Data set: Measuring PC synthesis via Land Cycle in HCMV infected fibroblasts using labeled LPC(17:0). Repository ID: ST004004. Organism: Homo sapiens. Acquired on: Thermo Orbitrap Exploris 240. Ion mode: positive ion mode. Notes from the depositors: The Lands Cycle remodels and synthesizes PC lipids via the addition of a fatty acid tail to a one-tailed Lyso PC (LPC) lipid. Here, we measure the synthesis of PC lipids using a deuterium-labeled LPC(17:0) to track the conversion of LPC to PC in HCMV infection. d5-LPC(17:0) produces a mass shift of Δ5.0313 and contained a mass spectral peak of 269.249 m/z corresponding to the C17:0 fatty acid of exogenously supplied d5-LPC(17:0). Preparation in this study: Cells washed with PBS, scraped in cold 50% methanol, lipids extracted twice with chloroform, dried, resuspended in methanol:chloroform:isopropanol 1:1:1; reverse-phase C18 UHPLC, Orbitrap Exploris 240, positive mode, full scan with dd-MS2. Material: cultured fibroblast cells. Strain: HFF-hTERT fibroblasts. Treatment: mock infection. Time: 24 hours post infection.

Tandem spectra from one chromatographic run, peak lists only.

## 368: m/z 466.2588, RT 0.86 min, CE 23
Product m/z	76.874	107.889	157.041	213.868	234.275	236.276	240.122	279.209	301.362	319.309
rel. int.	7720	8066	9746	9390	8384	10000	8677	8608	9849	8813

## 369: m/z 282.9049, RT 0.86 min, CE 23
Product m/z	58.956	137.005	143.968	180.204	256.002	266.260
rel. int.	8872	8894	10000	8145	9050	8905

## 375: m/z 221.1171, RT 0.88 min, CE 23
Product m/z	49.988	90.977	221.117
rel. int.	423	1704	10000

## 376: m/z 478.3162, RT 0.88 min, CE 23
Product m/z	87.054	228.968	282.079	282.318	283.119	352.164	374.031
rel. int.	8120	10000	7549	8179	7866	9116	8979

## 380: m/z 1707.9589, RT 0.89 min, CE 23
Product m/z	1679.773	1696.235
rel. int.	9331	10000

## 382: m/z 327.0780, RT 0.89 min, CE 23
Product m/z	79.046	198.974	292.790	327.078
rel. int.	2192	2070	1976	10000

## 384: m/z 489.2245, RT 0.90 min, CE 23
Product m/z	154.950	174.862	217.893	288.764	330.161	381.208	400.983	489.224
rel. int.	496	477	511	594	541	453	601	10000

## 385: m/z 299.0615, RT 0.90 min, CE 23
Product m/z	112.070	113.011	190.786	191.805	299.061
rel. int.	8169	6734	7946	6843	10000

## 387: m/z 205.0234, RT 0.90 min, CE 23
Product m/z	88.978	124.028	205.023
rel. int.	2054	786	10000

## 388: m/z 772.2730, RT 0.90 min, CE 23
Product m/z	88.979	107.967	202.089	221.085	247.036	247.052	384.307
rel. int.	6885	8345	10000	8994	6333	5767	6758

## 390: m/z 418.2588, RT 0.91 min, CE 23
Product m/z	83.889	122.959	141.903	143.105	185.156	228.967	290.758	310.733	342.968
rel. int.	7905	8398	7983	9692	7441	10000	7705	8970	8149

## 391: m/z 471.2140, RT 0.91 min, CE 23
Product m/z	65.066	75.877	202.089	228.968	471.213
rel. int.	1478	1680	2013	2253	10000

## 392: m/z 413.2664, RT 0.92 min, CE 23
Product m/z	68.060	131.002	132.974	413.266
rel. int.	1431	1394	1381	10000

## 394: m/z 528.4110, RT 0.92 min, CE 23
Product m/z	74.608	87.221	90.755	223.763	250.407
rel. int.	8726	8853	8979	9448	10000

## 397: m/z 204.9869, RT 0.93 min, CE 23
Product m/z	71.034	88.978	204.987
rel. int.	1009	1744	10000

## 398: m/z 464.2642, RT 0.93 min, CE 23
Product m/z	85.033	119.116	156.973	223.750	228.965	259.122	311.920	434.029
rel. int.	2729	2712	2844	3000	10000	3171	3005	2751

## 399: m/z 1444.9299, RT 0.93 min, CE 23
Product m/z	193.060	228.961	390.120	396.204	437.325	592.264	598.994	683.562	693.624	867.202	868.907	1019.208	1200.824
rel. int.	2372	10000	2396	2416	2561	2404	2343	2388	3184	2773	2688	2932	3269

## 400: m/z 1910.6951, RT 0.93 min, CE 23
Product m/z	162.275	163.634	208.183	272.770	390.167	700.461	738.619	1487.613	1879.382
rel. int.	6406	6426	6406	6870	6040	6855	6851	6367	10000

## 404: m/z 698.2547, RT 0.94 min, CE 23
Product m/z	96.101	101.050	117.091	119.137	221.085	239.094	264.212	295.102	299.060	369.122	395.480	526.013	573.595
rel. int.	7202	6255	6289	6816	8608	8730	6821	10000	8066	9233	7217	7310	8091

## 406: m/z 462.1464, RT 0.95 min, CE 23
Product m/z	60.528	136.268	142.746	159.423	226.116	240.877	294.557	330.375
rel. int.	8501	9424	10000	7656	8584	9780	8242	9116

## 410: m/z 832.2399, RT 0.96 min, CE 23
Product m/z	163.898	202.089	221.084	239.094	281.052	299.062	354.243	355.069	381.469	397.203	415.037	429.089	632.765
rel. int.	865	1547	1378	1875	1410	2654	851	10000	908	1002	1237	1504	928

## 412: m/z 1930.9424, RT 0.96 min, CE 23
Product m/z	156.536	161.976	195.439	209.162	221.312	233.047	279.416	368.458	371.324	596.329	608.679	965.107	1163.335	1754.323
rel. int.	7344	10000	8901	7490	8604	8892	7910	9043	8350	9668	9121	9189	8198	8267

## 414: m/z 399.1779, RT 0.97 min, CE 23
Product m/z	61.921	180.052	201.057	228.965	310.945	312.305	390.278	399.178
rel. int.	190	210	187	212	204	199	229	10000

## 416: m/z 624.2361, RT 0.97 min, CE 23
Product m/z	77.099	111.926	202.089	534.287
rel. int.	5410	5122	10000	6162

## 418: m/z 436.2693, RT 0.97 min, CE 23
Product m/z	112.891	114.127	119.894	123.889	161.993	202.089	243.796	392.303
rel. int.	5742	5264	6216	5474	5977	10000	5527	5498

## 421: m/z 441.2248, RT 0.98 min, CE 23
Product m/z	64.971	86.041	182.066	189.844	194.836	202.089	310.133	315.779	349.327	441.224
rel. int.	382	376	378	389	415	674	422	344	452	10000

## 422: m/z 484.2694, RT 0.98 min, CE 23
Product m/z	84.559	88.978	91.446	140.366	228.967	253.658	293.483	484.276
rel. int.	2013	2202	1722	1705	2119	1693	1653	10000

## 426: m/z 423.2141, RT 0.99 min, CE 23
Product m/z	52.959	69.102	228.964	423.214
rel. int.	513	676	641	10000

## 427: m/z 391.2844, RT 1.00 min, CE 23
Product m/z	93.933	98.959	114.913	165.889	174.053	240.926	322.947
rel. int.	10000	9165	9858	9351	8252	9014	8687

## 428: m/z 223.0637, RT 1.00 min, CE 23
Product m/z	55.325	56.293	58.455	98.448	103.721	121.465	152.200	152.367	165.577	186.704	223.064
rel. int.	1655	1752	1932	1674	1907	1594	1587	1667	1826	1692	10000
